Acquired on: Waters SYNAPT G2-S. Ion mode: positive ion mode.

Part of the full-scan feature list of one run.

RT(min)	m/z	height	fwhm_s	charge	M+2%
0.46	183.964	9.9e4	3	-	-
0.46	129.015	6.8e4	4	1	14
0.46	110.009	5.4e4	4	1	15
0.46	185.962	1.2e4	3	-	-
0.46	225.987	1.2e4	6	1	-
0.46	199.941	1.1e4	3	-	-
0.48	309.165	1.7e4	3	-	-
0.55	143.082	1.4e5	4	-	-
0.55	162.113	6.5e4	4	-	-
0.55	203.150	2.1e4	4	-	-
0.55	705.184	1.3e4	5	1	-
0.55	225.123	9.9e3	5	1	-
0.57	144.102	2.9e6	5	-	-
0.57	381.079	9.6e4	6	1	8
0.57	229.119	5.7e4	4	-	-
0.57	365.105	4.7e4	5	1	-
0.57	543.131	2.4e4	5	1	9
0.57	198.087	2.0e4	4	-	-
0.57	189.123	1.2e4	4	-	-
0.59	127.050	2.4e4	5	-	-
0.59	140.071	2.2e4	5	-	-
0.59	259.092	1.9e4	5	-	-
0.59	527.157	1.0e4	6	1	-
0.61	212.103	2.3e4	4	-	-
0.61	123.056	1.2e4	4	-	-
0.61	283.041	1.0e4	3	-	-
0.61	128.107	9.9e3	4	-	-
0.61	353.112	9.8e3	3	-	-
0.61	287.141	8.8e3	4	-	-
0.63	211.069	3.6e4	5	-	-
0.63	160.133	3.3e4	3	1	-
0.63	130.050	2.4e4	4	-	-
0.63	217.129	1.9e4	7	-	-
0.63	173.092	1.9e4	4	-	-
0.63	114.055	1.8e4	4	-	-
0.63	174.088	1.5e4	5	1	-
0.63	116.071	1.3e4	7	1	-
0.63	189.087	1.0e4	5	1	-
0.64	136.062	1.0e4	3	-	-
0.64	152.057	8.9e3	3	-	-
0.66	215.016	8.4e4	4	1	-
0.66	333.141	2.9e4	3	1	-
0.66	407.032	1.4e4	4	1	-
0.66	230.990	8.6e3	4	-	-
0.66	423.011	8.1e3	4	-	-
0.68	231.098	4.4e4	4	1	-
0.68	196.061	2.2e4	4	-	-
0.68	361.171	1.4e4	5	1	-
0.68	213.087	1.2e4	5	-	-
0.69	217.130	1.9e5	3	-	-
0.69	146.093	1.1e5	4	1	1
0.69	469.106	3.1e4	4	1	12
0.69	267.059	2.7e4	3	-	-
0.69	209.056	2.6e4	3	1	-
0.69	186.087	2.5e4	3	-	-
0.69	191.045	1.2e4	3	-	-
0.69	321.116	1.2e4	4	-	-
0.69	269.125	1.1e4	6	-	-
0.69	155.045	9.1e3	3	-	-
0.69	337.090	8.8e3	4	-	-
0.71	158.118	1.8e6	3	1	-
0.71	139.051	9.7e4	4	1	-
0.71	314.123	8.5e4	3	1	-
0.71	204.123	5.5e4	4	1	-
0.71	150.078	4.8e4	3	-	-
0.71	130.087	3.6e4	4	1	-
0.71	188.103	2.4e4	4	-	-
0.71	138.092	2.0e4	3	1	-
0.71	356.134	1.7e4	4	-	-
0.71	343.161	1.6e4	4	1	-
0.71	169.036	1.6e4	4	-	-
0.71	121.065	1.6e4	6	-	-
0.71	262.128	1.6e4	3	1	-
0.71	245.150	1.1e4	4	-	-
0.71	330.118	1.1e4	3	1	-
0.71	156.066	9.3e3	3	-	-
0.71	258.108	9.0e3	4	-	-
0.71	331.161	8.0e3	3	-	-
0.73	259.129	8.1e4	3	-	-
0.73	123.056	6.8e4	3	-	-
0.73	213.123	2.8e4	3	1	-
0.73	190.119	1.8e4	4	-	-
0.73	283.140	1.7e4	4	-	-
0.73	230.125	1.4e4	3	-	-
0.75	301.150	5.2e4	4	-	-
0.75	229.155	4.6e4	6	1	-
0.75	133.032	4.2e4	6	-	-
0.75	228.098	3.8e4	4	-	-
0.75	150.058	2.6e4	5	1	-
0.75	215.016	2.3e4	4	-	-
0.75	342.154	1.7e4	3	-	-
0.75	166.098	1.2e4	4	-	-
0.76	330.059	3.0e4	4	-	-
0.76	224.091	8.8e3	7	-	-
0.78	130.050	2.5e4	4	1	-
0.78	182.082	1.4e4	4	-	-
0.78	212.053	1.2e4	3	-	-
0.80	202.119	1.1e5	6	1	-
0.80	255.134	5.1e4	6	1	-
0.80	160.133	4.2e4	5	-	-
0.80	126.092	2.1e4	5	-	-
0.80	340.063	1.1e4	5	-	-
0.80	294.100	1.0e4	5	1	10
0.80	159.077	1.0e4	5	-	-
0.80	113.024	8.9e3	7	-	-
0.81	332.134	4.3e4	4	-	-
0.81	152.057	1.7e4	4	-	-
0.81	158.093	1.6e4	4	-	-
0.84	301.150	1.6e4	4	-	-
0.86	142.050	2.5e4	3	1	-
0.86	285.155	2.5e4	3	1	-
0.88	136.076	2.1e4	3	-	-
0.88	344.134	2.0e4	4	1	-
0.88	182.081	1.9e4	4	1	-
0.88	170.082	1.7e4	5	1	-
0.88	168.102	1.6e4	4	-	-
0.88	165.055	1.5e4	4	-	-
0.88	119.050	1.2e4	3	-	-
0.88	123.044	1.2e4	4	-	-
0.88	264.054	9.9e3	4	-	-
0.88	151.076	9.6e3	4	-	-
0.88	147.044	8.6e3	4	-	-
0.88	238.094	8.1e3	4	-	-
0.89	235.119	1.7e4	3	1	-
0.89	241.155	1.2e4	27	1	-
0.89	160.108	1.1e4	4	-	-
0.89	262.038	9.5e3	3	-	-
0.89	384.151	8.3e3	4	-	-
0.91	353.134	5.3e4	3	1	-
0.91	204.134	3.5e4	3	-	-
0.91	336.108	1.3e4	5	1	-
0.91	160.076	8.5e3	3	-	-
0.91	177.102	8.0e3	4	-	-
0.93	271.140	6.5e5	3	1	1
0.93	181.061	5.0e5	6	-	-
0.93	135.056	1.2e5	4	1	-
0.93	229.129	1.5e4	4	-	-
0.93	166.098	1.0e4	4	-	-
0.95	252.073	2.8e4	3	-	-
0.96	289.150	1.8e4	3	-	-
0.98	248.149	7.9e4	4	1	-
1.00	122.060	1.2e4	4	-	-
1.01	174.124	1.8e5	3	1	-
1.01	365.174	2.3e4	3	1	7
1.03	267.134	2.4e6	4	1	-
1.03	268.104	1.1e5	4	-	-
1.03	136.062	7.6e4	4	-	-
1.07	326.087	4.7e4	5	-	-
1.07	245.161	8.7e3	5	-	-
1.08	136.040	3.4e5	4	1	-
1.08	154.050	1.1e5	4	-	-
1.08	330.060	3.2e4	5	1	-
1.08	152.057	2.3e4	5	-	-
1.08	297.144	1.4e4	5	1	-
1.11	185.092	1.8e4	4	-	-
1.11	196.097	8.5e3	4	-	-
1.13	153.066	5.2e5	4	1	-
1.15	174.124	3.6e4	4	1	-
1.15	271.140	1.6e4	5	1	-
1.16	343.064	1.8e4	4	1	-
1.18	276.144	4.3e4	4	1	-
1.18	112.076	2.0e4	3	-	-
1.18	166.050	1.5e4	4	-	-
1.18	217.118	1.0e4	4	-	-
1.18	184.061	1.0e4	4	-	-
1.20	142.087	1.5e4	4	-	-
1.20	239.101	1.4e4	3	-	-
1.20	160.097	8.0e3	6	-	-
1.21	226.155	1.1e4	4	1	-
1.23	257.114	1.2e4	4	1	-
1.25	218.139	9.8e3	4	-	-
1.25	221.092	8.9e3	3	-	-
1.25	140.082	8.8e3	5	-	-
1.27	275.110	2.3e4	3	-	-
1.27	203.082	1.4e4	3	1	-
1.27	132.012	1.2e4	4	-	-
1.28	177.103	1.3e5	4	1	-
1.28	229.155	1.0e5	4	1	1
1.28	303.112	1.7e4	6	1	-
1.28	256.082	1.1e4	3	-	-
1.28	184.097	8.2e3	3	-	-
1.30	140.071	9.9e3	4	-	-
1.32	153.041	3.3e4	3	-	-
1.32	144.066	1.4e4	6	-	-
1.32	284.171	1.0e4	7	-	-
1.33	338.087	5.7e4	6	-	-
1.33	313.140	1.4e4	5	-	-
1.33	215.049	1.3e4	5	-	-
1.33	295.129	1.3e4	4	-	-
1.33	162.055	8.9e3	5	-	-
1.35	166.073	8.2e4	4	-	-
1.35	262.165	7.1e4	5	-	-
1.35	290.134	1.0e4	5	-	-
1.35	174.149	8.3e3	5	-	-
1.38	283.140	3.1e4	5	1	-
1.38	112.076	2.2e4	5	-	-
1.38	150.092	2.2e4	6	-	-
1.38	152.057	2.1e4	5	-	-
1.38	239.100	1.6e4	5	-	-
1.40	285.156	1.4e5	4	1	-
